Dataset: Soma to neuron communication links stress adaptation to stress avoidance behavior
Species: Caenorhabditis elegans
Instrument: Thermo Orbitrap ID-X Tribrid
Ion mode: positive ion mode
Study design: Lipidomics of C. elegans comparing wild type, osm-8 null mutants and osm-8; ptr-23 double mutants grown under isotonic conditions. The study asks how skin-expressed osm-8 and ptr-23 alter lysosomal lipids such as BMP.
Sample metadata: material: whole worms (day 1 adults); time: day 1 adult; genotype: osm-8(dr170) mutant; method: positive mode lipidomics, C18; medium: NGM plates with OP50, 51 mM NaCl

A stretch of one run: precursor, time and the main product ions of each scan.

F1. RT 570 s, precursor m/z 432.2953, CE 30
[88.1122,100];
[159.0644,39];
[430.4334,31];
[276.9730,29];
[71.0956,26];
[144.1790,26];
[143.0491,26]

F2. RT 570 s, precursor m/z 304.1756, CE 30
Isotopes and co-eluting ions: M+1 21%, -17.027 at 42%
[115.8870,100];
[170.9180,90];
[77.0114,88];
[72.9033,78]

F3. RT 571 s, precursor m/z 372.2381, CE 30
[88.1121,100];
[251.9653,48];
[130.1334,47];
[344.2801,46];
[80.1118,39]

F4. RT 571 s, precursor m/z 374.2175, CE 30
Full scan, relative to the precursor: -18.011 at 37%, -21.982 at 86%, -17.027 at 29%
[88.1121,100];
[57.3035,47];
[338.2593,45];
[93.1382,43];
[178.5457,41];
[86.0418,39];
[85.3145,39]

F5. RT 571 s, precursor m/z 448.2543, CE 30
[88.1121,100];
[136.3484,33];
[207.6384,31];
[184.4364,30];
[193.5742,30];
[224.7605,29];
[170.8408,29];
[274.5433,28]

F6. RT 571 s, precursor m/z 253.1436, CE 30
[111.2139,100];
[184.2470,90];
[253.1429,89];
[51.2690,83]

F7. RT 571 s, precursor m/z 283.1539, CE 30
[253.4724,100];
[65.2593,96];
[158.8430,95];
[58.4506,92];
[240.5133,89];
[70.1517,79]

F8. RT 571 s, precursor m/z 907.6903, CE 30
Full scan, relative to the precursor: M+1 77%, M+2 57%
[184.0738,100];
[801.5260,47];
[796.9997,43];
[107.6732,41]

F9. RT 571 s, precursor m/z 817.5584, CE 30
[184.0732,100];
[146.9816,10];
[645.4882,10];
[185.0765,8];
[86.0965,7];
[504.3449,4];
[184.0520,4];
[524.3157,4];
[770.4827,3];
[769.4879,3]

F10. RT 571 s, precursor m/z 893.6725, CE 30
[184.0740,100];
[233.1672,42];
[357.3534,40];
[624.4740,38];
[564.3429,37];
[261.1302,34];
[348.6896,33]

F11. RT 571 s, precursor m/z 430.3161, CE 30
[177.7921,100];
[252.8109,95];
[52.8368,95];
[177.9174,89];
[104.5227,83];
[68.2182,77];
[70.7317,72];
[61.4593,70]

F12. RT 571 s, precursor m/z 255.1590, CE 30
[121.1014,100];
[55.8785,93];
[172.2436,88];
[62.3347,88]

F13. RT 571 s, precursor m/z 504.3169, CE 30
[88.1117,100];
[65.7367,55];
[211.1987,51];
[152.5728,49];
[112.2750,46];
[268.6482,45];
[75.6347,43]

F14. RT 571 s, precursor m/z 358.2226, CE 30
[88.1120,100];
[65.9243,55];
[54.1370,54];
[220.6481,53];
[61.1900,50];
[100.6881,49];
[177.7700,47]

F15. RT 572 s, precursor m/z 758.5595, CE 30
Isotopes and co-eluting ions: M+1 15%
[184.0730,100];
[570.5483,62];
[185.0764,32];
[186.0779,21];
[571.5517,7];
[277.7782,5];
[86.0965,4];
[205.9367,4];
[94.0401,4]

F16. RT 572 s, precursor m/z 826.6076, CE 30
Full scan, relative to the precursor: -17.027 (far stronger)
[184.0730,100];
[504.3402,29];
[524.3153,26];
[791.5729,18];
[233.7464,17]

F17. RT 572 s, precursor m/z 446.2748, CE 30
[88.1119,100];
[71.7485,68];
[83.4634,57];
[367.8937,57];
[157.7169,53];
[162.9493,53];
[84.1517,49]

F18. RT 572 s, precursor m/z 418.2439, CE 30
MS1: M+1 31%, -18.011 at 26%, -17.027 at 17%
[88.1121,100];
[82.0290,65];
[69.0675,61];
[145.5204,53];
[57.8455,51]

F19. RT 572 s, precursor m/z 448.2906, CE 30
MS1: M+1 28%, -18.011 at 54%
[88.1122,100];
[59.0604,40];
[412.3982,37];
[244.2883,35]

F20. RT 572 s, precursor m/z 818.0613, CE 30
[184.0732,100];
[645.4865,11];
[146.9809,8];
[185.0774,8];
[86.0963,7];
[524.3145,6];
[125.0000,4];
[646.4884,3];
[504.3435,3];
[769.4789,2]

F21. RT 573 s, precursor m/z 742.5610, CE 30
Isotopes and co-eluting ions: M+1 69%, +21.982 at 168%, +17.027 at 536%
[570.5499,100];
[184.0737,25];
[330.0878,18];
[398.3315,17]

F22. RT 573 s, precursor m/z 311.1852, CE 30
[88.1181,100];
[90.1316,97];
[59.4520,97];
[123.9133,95];
[62.2988,89];
[63.0872,81]

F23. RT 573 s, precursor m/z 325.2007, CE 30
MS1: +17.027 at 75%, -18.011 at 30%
[147.1706,100];
[55.3681,89];
[306.7229,84]

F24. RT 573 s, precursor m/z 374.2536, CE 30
[88.1120,100];
[165.9249,68];
[342.2675,63];
[362.9519,58]

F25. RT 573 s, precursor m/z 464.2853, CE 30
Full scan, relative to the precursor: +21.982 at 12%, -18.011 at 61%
[179.4154,100];
[156.5682,89];
[344.5670,88];
[57.4142,81];
[128.6801,79];
[79.2461,73]

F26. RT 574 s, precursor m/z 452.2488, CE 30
[421.1967,100];
[60.0291,88];
[278.6555,82]

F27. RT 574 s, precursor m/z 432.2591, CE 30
[88.1121,100];
[56.8098,29];
[102.1273,29];
[176.1692,29];
[65.8637,29];
[71.2079,28];
[94.4290,27]

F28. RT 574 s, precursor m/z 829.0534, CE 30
[645.4854,100];
[146.9817,73];
[646.4888,48];
[769.4776,27];
[770.4822,14];
[623.5031,10];
[339.2895,7];
[487.2214,5];
[624.5074,4];
[95.0851,3]

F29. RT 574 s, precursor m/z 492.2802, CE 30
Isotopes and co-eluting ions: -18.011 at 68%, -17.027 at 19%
[102.1280,100];
[88.1120,94];
[226.0011,83];
[80.8675,73];
[198.0141,68]

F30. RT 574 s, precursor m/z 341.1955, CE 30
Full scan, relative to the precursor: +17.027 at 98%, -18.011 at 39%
[108.3366,100];
[118.6729,91];
[77.7008,89];
[57.5822,83];
[80.0577,83];
[55.3830,78]

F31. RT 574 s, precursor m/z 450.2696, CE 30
[88.1118,100];
[79.7629,50];
[75.5430,46];
[52.4273,45];
[66.9447,43];
[350.0592,39]

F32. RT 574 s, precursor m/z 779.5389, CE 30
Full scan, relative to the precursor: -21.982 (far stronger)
[184.0731,100];
[146.9818,15];
[596.4698,13];
[86.0965,8];
[779.5491,5];
[720.4745,4];
[574.4874,3];
[595.4692,2]

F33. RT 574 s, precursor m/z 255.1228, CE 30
[167.1071,100];
[99.3064,98];
[57.9961,82];
[93.5003,79];
[109.0311,79];
[225.3230,78];
[77.7354,74]

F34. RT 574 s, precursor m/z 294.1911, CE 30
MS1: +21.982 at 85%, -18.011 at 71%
[60.6383,100];
[52.4888,99];
[127.6915,97];
[162.9640,88]

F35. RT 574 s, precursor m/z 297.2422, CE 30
[66.2342,100];
[269.5897,98];
[67.3491,95];
[285.1357,87];
[148.6982,86];
[273.6600,77]

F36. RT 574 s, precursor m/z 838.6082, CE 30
[184.0732,100];
[769.9523,12];
[212.8364,10];
[454.0657,10];
[138.1309,9];
[208.8512,9];
[527.8430,8]

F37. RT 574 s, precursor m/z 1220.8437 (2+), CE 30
[184.0738,100];
[646.4955,50];
[645.4791,40];
[770.4767,36];
[828.5448,35];
[494.4934,32];
[829.5497,31];
[174.7555,29];
[609.1019,28];
[855.9692,26]

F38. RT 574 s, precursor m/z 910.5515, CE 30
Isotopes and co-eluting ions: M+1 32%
[645.4899,100];
[769.4866,54];
[828.5543,39];
[146.9821,32];
[184.0735,28];
[420.9712,17];
[343.7309,15];
[157.0322,14]

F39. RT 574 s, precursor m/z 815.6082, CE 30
[184.0733,100];
[633.4907,16];
[185.0770,11];
[146.9823,11];
[611.5113,9];
[279.9607,8];
[386.3477,8];
[429.2515,8];
[583.9921,8];
[190.0191,7]

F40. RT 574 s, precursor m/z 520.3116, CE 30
[89.3205,100];
[211.6673,84];
[278.8461,79];
[87.8260,78]

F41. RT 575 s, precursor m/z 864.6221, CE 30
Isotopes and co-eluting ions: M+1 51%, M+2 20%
[184.0732,100];
[806.5714,5]

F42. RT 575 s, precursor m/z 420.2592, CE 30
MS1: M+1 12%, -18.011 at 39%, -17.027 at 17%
[59.0602,100];
[88.1120,76];
[74.9158,71];
[166.1598,70];
[66.9401,62]

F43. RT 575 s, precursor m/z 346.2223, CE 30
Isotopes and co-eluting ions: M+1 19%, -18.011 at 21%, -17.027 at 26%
[306.2474,100];
[183.0192,98];
[66.9959,96];
[126.0470,93];
[294.9184,92];
[53.0387,84]

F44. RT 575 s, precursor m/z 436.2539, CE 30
[149.0231,100];
[167.0346,26];
[97.0649,11];
[67.1133,11]

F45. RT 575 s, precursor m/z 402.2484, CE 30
[88.1121,100];
[63.2721,57];
[108.3838,53];
[221.1599,51]

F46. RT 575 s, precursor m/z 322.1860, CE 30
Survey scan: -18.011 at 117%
[91.0257,100];
[121.0630,92];
[247.2762,92];
[93.1067,85];
[113.9007,84]

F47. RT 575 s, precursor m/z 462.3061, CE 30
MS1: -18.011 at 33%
[88.1123,100];
[301.6418,50];
[61.4633,48];
[290.4961,47]

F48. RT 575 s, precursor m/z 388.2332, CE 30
[88.1120,100];
[63.7681,25];
[68.3741,25];
[199.0281,23];
[334.8802,22];
[71.4220,20]

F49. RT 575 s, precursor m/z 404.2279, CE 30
[88.1119,100];
[52.0722,41];
[188.3213,35];
[115.3978,33];
[135.6796,32];
[69.5015,31];
[109.4617,29]

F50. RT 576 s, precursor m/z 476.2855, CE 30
[88.1118,100];
[74.0966,74];
[246.1454,71];
[195.7718,63];
[97.0648,61];
[415.9209,61]

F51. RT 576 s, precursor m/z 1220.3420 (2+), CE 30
[645.4919,100];
[184.0739,83];
[2402.0737,44];
[828.5610,44];
[646.4854,41];
[996.0695,38];
[333.3312,37];
[647.4889,35];
[340.4113,34];
[621.4879,34]

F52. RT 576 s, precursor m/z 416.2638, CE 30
[88.1120,100];
[102.1270,36];
[50.0595,34];
[307.7965,32];
[242.1066,28]

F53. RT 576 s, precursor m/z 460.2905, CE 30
[159.0650,100];
[88.1118,83];
[119.0857,79];
[383.3158,66];
[102.1277,52];
[83.8674,49];
[108.8485,39];
[66.9617,36]

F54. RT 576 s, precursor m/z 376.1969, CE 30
[88.1121,100];
[99.0439,89];
[113.0597,72];
[99.8820,54];
[53.0829,49]

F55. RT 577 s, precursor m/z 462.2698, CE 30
[88.1118,100];
[98.2809,74];
[57.6243,71];
[144.1966,70];
[69.6958,67];
[185.8937,64];
[52.8547,61];
[79.3231,60]

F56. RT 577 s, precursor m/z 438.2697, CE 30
[239.1470,100];
[187.0538,81];
[88.9490,81];
[319.2404,78];
[133.0859,76];
[203.9686,69]

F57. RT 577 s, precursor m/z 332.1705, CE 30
[88.1116,100];
[169.0859,93];
[148.1258,76]

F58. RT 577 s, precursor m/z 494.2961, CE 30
[59.9692,100];
[145.8484,91];
[121.1024,89];
[383.8687,77]

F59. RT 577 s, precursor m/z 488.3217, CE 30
[88.1117,100];
[102.1277,54];
[59.0606,40];
[316.8289,35]

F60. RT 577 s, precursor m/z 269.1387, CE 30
[63.8826,100];
[179.9933,99];
[202.5880,87];
[56.5963,86];
[78.1408,79]

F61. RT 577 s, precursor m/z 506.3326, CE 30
[88.1121,100];
[97.0648,64];
[140.0698,52];
[114.8591,49];
[484.5509,48];
[73.0723,48];
[56.0347,45];
[424.4887,43]

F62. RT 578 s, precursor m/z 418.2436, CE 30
[88.1120,100];
[74.0963,42];
[155.4009,39];
[210.3676,35];
[214.5081,32]

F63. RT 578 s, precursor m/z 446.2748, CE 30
[88.1121,100];
[102.1279,29];
[71.9431,27];
[130.8316,22]

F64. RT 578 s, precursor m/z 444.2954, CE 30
[102.1278,100];
[88.1116,78];
[61.0239,53];
[250.1912,51];
[59.0606,48];
[108.0195,47];
[300.7119,43];
[101.0960,42]

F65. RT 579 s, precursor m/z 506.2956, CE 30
[88.1120,100];
[208.1209,37];
[61.6374,37];
[159.5183,33]

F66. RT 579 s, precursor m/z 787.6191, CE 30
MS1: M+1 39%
[570.5473,100];
[571.5509,13];
[346.3335,8];
[184.0732,8];
[299.2572,7];
[198.9738,7];
[225.2213,6];
[109.1013,5];
[272.2965,5];
[123.1169,4]

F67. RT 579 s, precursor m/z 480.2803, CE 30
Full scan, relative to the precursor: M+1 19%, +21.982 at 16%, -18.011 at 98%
[81.5241,100];
[72.6341,89];
[54.6831,84];
[119.0569,84];
[77.5366,79]

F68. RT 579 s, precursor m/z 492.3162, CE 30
[102.1276,100];
[59.0606,51];
[256.7209,49];
[97.0649,46];
[253.1864,44];
[83.1198,42]

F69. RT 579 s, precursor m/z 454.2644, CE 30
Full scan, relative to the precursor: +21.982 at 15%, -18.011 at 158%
[274.1325,100];
[88.1122,81];
[70.0411,77];
[267.8689,77]

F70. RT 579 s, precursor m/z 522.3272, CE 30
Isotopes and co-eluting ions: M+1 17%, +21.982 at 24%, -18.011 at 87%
[59.0606,100];
[217.9115,99];
[453.2196,89];
[83.0494,85]

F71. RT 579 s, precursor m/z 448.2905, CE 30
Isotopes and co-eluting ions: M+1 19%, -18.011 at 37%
[88.1119,100];
[74.0963,24];
[82.5658,24];
[113.0590,23];
[123.1826,23];
[73.4195,22];
[65.2672,20]

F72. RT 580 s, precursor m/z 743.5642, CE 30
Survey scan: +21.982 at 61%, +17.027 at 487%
[184.0732,100];
[571.5496,8];
[86.0964,3];
[570.5446,2]

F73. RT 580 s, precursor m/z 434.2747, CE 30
[88.1117,100];
[74.0964,73];
[242.1167,39];
[351.2656,31]

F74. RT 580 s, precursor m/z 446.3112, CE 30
[88.1120,100];
[59.0603,37];
[220.9423,36];
[128.0213,29];
[207.8909,29]

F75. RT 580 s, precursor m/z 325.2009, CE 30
[167.2491,100];
[83.9854,99];
[263.0971,90];
[51.5406,90];
[141.4561,87];
[101.3719,85];
[57.6620,84];
[110.4736,81]

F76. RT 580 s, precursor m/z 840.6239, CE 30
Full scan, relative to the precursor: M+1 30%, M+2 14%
[184.0732,100];
[782.5624,3];
[140.1463,3];
[135.8582,3]

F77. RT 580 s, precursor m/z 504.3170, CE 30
[88.1119,100];
[68.6669,53];
[96.3635,51];
[321.0987,50];
[187.6092,50];
[83.2297,50];
[67.3457,47];
[298.6700,44]

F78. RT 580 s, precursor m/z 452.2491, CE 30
[435.8030,100];
[262.3303,95];
[133.0860,93];
[59.9872,91];
[114.9739,91]

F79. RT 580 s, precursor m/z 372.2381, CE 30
[88.1119,100];
[145.8997,60];
[230.9872,55];
[76.8818,45]

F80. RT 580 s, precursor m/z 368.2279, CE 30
[354.4341,100];
[77.3076,85];
[71.2376,76];
[102.4081,76];
[65.9787,75]

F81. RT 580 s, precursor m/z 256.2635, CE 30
[256.2634,100];
[230.2899,14];
[54.5994,13];
[146.1837,13];
[68.8619,13]

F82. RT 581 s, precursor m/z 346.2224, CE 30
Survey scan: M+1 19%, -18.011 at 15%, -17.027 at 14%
[88.1119,100];
[58.2402,60];
[83.6019,54];
[210.9906,51];
[119.4029,51];
[77.2407,47]

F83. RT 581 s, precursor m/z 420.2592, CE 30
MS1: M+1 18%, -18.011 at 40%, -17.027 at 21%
[88.1119,100];
[61.4367,80];
[79.0205,76];
[80.2075,73];
[50.1648,70]

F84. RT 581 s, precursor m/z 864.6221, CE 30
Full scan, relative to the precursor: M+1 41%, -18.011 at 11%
[184.0734,100];
[493.3606,6];
[638.3381,6];
[131.9364,6]

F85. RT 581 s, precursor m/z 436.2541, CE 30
[149.0230,100];
[167.0343,17];
[151.9896,13];
[170.2077,12]

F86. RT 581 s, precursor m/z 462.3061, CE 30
[88.1122,100];
[57.0638,52];
[102.1283,50];
[99.0441,50];
[111.0158,42];
[117.0182,40]

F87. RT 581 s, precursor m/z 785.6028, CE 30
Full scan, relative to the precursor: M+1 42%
[184.0732,100];
[570.5474,51];
[185.0770,35];
[186.0781,22];
[198.9743,9];
[571.5522,8];
[225.2205,5];
[569.5417,5];
[346.3344,4];
[86.0965,4]

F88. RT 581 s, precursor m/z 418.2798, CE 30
[88.1121,100];
[123.0805,62];
[58.9682,58];
[315.6879,52];
[57.0870,50]

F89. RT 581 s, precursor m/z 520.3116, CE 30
[88.1121,100];
[331.7177,48];
[93.0702,47];
[506.7063,43];
[185.0328,41]

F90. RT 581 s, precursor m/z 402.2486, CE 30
[88.1120,100];
[102.1280,87];
[59.0606,41];
[253.1477,36]

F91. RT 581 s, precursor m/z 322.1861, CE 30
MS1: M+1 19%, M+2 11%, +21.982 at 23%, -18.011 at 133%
[94.8002,100];
[95.3348,94];
[50.0919,86];
[55.8851,83]

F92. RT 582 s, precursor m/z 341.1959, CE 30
[124.0763,100];
[86.7692,98];
[170.4264,92];
[97.0642,91];
[79.2413,90];
[149.5706,89];
[62.0288,89];
[101.4836,87];
[93.7803,87];
[52.1577,85]

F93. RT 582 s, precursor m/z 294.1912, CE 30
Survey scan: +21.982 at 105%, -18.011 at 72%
[82.1754,100]

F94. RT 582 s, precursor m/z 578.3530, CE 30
[262.0651,100];
[70.9476,99];
[191.7828,94];
[174.8333,89]

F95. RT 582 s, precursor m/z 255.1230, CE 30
[107.1220,100];
[134.7141,97];
[59.7299,94];
[85.2095,90];
[111.1765,87];
[109.1010,86];
[153.3248,83]

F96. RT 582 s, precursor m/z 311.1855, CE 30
[184.2565,100];
[119.9449,96];
[98.6883,87]

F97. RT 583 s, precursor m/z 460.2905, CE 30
[383.3181,100];
[119.0854,98];
[159.0655,91];
[88.1123,86];
[59.0604,77];
[180.0418,69];
[99.0441,68];
[102.1276,65];
[111.8668,55];
[312.0737,55]

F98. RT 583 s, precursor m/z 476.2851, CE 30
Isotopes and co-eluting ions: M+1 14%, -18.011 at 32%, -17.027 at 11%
[88.1118,100];
[259.8918,90];
[77.9167,88];
[412.3648,81]

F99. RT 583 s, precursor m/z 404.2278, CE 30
[88.1121,100];
[74.0964,41];
[209.8545,38];
[113.0617,36];
[372.2585,32]

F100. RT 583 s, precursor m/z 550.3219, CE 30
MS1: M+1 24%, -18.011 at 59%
[123.0804,100];
[63.8590,98];
[85.7815,96];
[119.4238,95];
[95.3465,93];
[90.9439,90];
[152.6008,86];
[130.6286,83]

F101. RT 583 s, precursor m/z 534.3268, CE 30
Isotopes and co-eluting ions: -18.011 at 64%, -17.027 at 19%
[88.1122,100];
[314.9111,87];
[276.7024,85];
[86.0715,83];
[123.1159,79]

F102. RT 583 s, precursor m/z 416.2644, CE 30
[88.1120,100];
[296.6631,39];
[83.3156,33];
[100.9201,33];
[156.1343,32];
[183.7694,32];
[95.3004,30]

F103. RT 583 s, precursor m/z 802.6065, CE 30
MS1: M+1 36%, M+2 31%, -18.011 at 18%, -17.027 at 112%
[184.0732,100];
[95.4495,7];
[116.7961,6];
[238.7594,6]

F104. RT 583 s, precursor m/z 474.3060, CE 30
[88.1120,100];
[287.6172,43];
[149.7517,43];
[54.2767,40];
[83.6773,37]

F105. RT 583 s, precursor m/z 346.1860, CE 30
[113.0603,100];
[97.0647,78];
[96.8567,77];
[249.9669,75]

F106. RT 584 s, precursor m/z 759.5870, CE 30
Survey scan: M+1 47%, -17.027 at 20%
[570.5471,100];
[571.5498,10];
[95.0851,6];
[184.0727,6];
[272.2955,4];
[225.2221,4];
[346.3349,3];
[109.1011,3];
[85.1012,3];
[570.4291,2]

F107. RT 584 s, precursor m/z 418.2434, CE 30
[88.1121,100];
[298.8678,74];
[97.0646,66];
[74.0963,63];
[102.1282,63]

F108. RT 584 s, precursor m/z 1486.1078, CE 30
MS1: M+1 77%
[184.0728,100];
[571.5518,33];
[570.5509,26];
[572.5642,17];
[169.0673,14]

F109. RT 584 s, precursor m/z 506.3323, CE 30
[88.1121,100];
[123.0805,39];
[436.7784,35];
[97.0646,35]

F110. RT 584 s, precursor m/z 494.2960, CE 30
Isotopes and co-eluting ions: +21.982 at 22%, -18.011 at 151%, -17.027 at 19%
[492.2873,100];
[59.0601,97];
[321.2765,95];
[326.0294,92];
[409.4512,92];
[286.0078,87];
[178.9439,87];
[269.7839,87];
[88.9272,82]

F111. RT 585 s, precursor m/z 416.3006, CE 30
[88.1119,100];
[185.7111,36];
[59.0606,35];
[87.4016,33];
[68.8649,33];
[50.6026,32];
[82.9568,31];
[91.7185,31]

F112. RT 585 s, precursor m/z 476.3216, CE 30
[88.1119,100];
[113.0594,69];
[59.0603,61];
[71.3054,61];
[151.5650,57];
[191.7028,56];
[115.7945,53];
[73.1219,46]

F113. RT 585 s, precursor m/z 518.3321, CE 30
[88.1123,100];
[59.0602,57];
[71.4837,51];
[106.8655,48]

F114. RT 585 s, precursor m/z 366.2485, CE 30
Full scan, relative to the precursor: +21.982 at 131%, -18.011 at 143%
[127.0948,100];
[313.8069,97];
[303.7454,85];
[174.9188,82]

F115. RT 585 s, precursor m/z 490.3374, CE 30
[88.1123,100];
[311.3441,42];
[164.8341,38];
[370.2495,34]

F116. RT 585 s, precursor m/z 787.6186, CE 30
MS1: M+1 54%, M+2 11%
[570.5489,100];
[184.0741,13];
[571.5504,12];
[198.9743,11];
[95.0858,8];
[225.2217,6];
[601.5155,6];
[463.6864,5];
[182.0365,5]

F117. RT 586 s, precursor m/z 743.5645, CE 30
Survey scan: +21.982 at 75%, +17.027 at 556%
[184.0732,100];
[571.5499,3];
[86.0963,3]

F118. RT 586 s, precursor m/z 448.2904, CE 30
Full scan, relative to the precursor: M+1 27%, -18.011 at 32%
[88.1119,100];
[130.2602,24];
[113.0595,23];
[75.5463,21];
[107.5426,19];
[51.3034,18];
[151.7754,18];
[111.9816,17]
